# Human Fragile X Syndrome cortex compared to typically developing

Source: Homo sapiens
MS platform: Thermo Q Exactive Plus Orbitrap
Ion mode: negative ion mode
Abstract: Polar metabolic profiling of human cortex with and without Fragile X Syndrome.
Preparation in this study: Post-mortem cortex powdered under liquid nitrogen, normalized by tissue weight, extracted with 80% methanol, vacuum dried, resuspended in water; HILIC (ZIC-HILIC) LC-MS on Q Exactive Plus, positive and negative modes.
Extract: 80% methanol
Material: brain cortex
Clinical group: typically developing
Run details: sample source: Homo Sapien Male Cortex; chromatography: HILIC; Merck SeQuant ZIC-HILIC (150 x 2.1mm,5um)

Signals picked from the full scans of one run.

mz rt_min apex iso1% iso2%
136.051 5.82 2.9e4 - -
113.060 5.82 2.9e4 - -
105.437 5.82 2.9e4 - -
121.028 5.85 3.1e5 - -
307.054 5.85 3.8e4 21 -
266.934 5.85 3.2e4 - -
128.039 5.87 1.4e5 - -
245.078 5.87 1.1e5 - -
128.050 5.87 3.9e4 - -
419.102 5.87 3.6e4 - -
165.076 5.87 3.5e4 - -
128.044 5.87 3.4e4 - -
130.041 5.87 2.8e4 - -
129.018 5.90 2.6e5 - -
98.099 5.90 1.2e5 - -
236.005 5.90 7.4e4 - -
312.051 5.90 3.4e4 - -
246.109 5.90 3.0e4 - -
254.015 5.92 3.1e5 - -
128.029 5.92 1.0e5 - -
89.015 5.92 7.9e4 - -
100.039 5.92 5.9e4 - -
449.025 5.92 5.7e4 - -
167.057 5.92 5.5e4 - -
135.944 5.92 4.5e4 - -
81.044 5.92 3.9e4 - -
128.081 5.92 3.3e4 - -
201.113 5.92 3.1e4 - -
302.052 5.94 3.0e5 14 2
116.049 5.94 1.4e5 - -
460.115 5.94 1.1e5 20 -
821.881 5.94 7.4e4 - -
319.078 5.94 4.8e4 - -
155.009 5.94 4.7e4 - -
206.163 5.94 4.5e4 - -
159.092 5.94 2.9e4 - -
115.003 5.94 2.9e4 - -
354.107 5.95 2.9e4 - -
349.125 5.97 8.6e4 17 -
91.099 5.97 7.5e4 - -
149.046 5.97 5.7e4 - -
482.097 5.97 5.5e4 - -
968.927 5.97 4.8e4 - -
142.065 5.97 4.0e4 - -
144.001 5.97 3.4e4 - -
174.012 5.97 3.2e4 - -
241.038 5.97 3.1e4 - -
160.080 5.97 3.1e4 - -
493.146 5.97 6.0e4 31 -
145.051 5.99 8.6e4 - -
123.901 5.99 3.8e4 - -
93.008 5.99 3.7e4 - -
154.061 5.99 3.3e4 - -
881.876 6.02 1.3e5 - -
185.056 6.02 1.2e5 - -
88.996 6.02 5.3e4 - -
161.045 6.02 4.4e4 - -
186.114 6.02 3.6e4 - -
283.069 6.02 7.9e4 - -
187.072 6.04 1.7e5 - -
855.852 6.04 1.6e5 20 44
268.060 6.04 1.5e5 10 -
225.064 6.04 1.2e5 14 -
194.029 6.04 1.2e5 - -
155.082 6.04 1.0e5 - -
966.928 6.04 8.2e4 - -
365.999 6.04 7.8e4 - -
276.018 6.04 4.2e4 - -
429.153 6.04 4.0e4 - -
229.048 6.04 3.9e4 - -
367.054 6.04 3.7e4 - -
296.007 6.04 3.3e4 - -
126.019 6.06 2.2e5 - -
193.036 6.06 1.7e5 13 -
964.912 6.06 7.2e4 - -
841.856 6.06 4.2e4 - -
137.060 6.06 4.2e4 - -
100.984 6.06 3.8e4 - -
102.018 6.06 3.5e4 - -
121.028 6.09 2.7e5 - -
366.050 6.09 2.5e5 - -
336.058 6.09 6.8e4 - -
153.091 6.09 4.5e4 - -
414.127 6.09 3.4e4 - -
114.055 6.11 2.6e5 - -
177.033 6.11 1.3e5 - -
190.035 6.11 8.1e4 - -
84.044 6.11 8.0e4 - -
385.064 6.11 6.8e4 - -
407.057 6.11 3.4e4 14 -
103.998 6.11 3.2e4 - -
149.060 6.11 2.8e4 - -
74.023 6.14 2.1e5 - -
116.034 6.14 1.4e5 - -
147.048 6.14 1.1e5 - -
74.992 6.14 6.2e4 - -
89.050 6.14 4.8e4 - -
199.133 6.14 2.9e4 - -
947.787 6.14 2.8e4 - -
413.124 6.16 1.5e5 - -
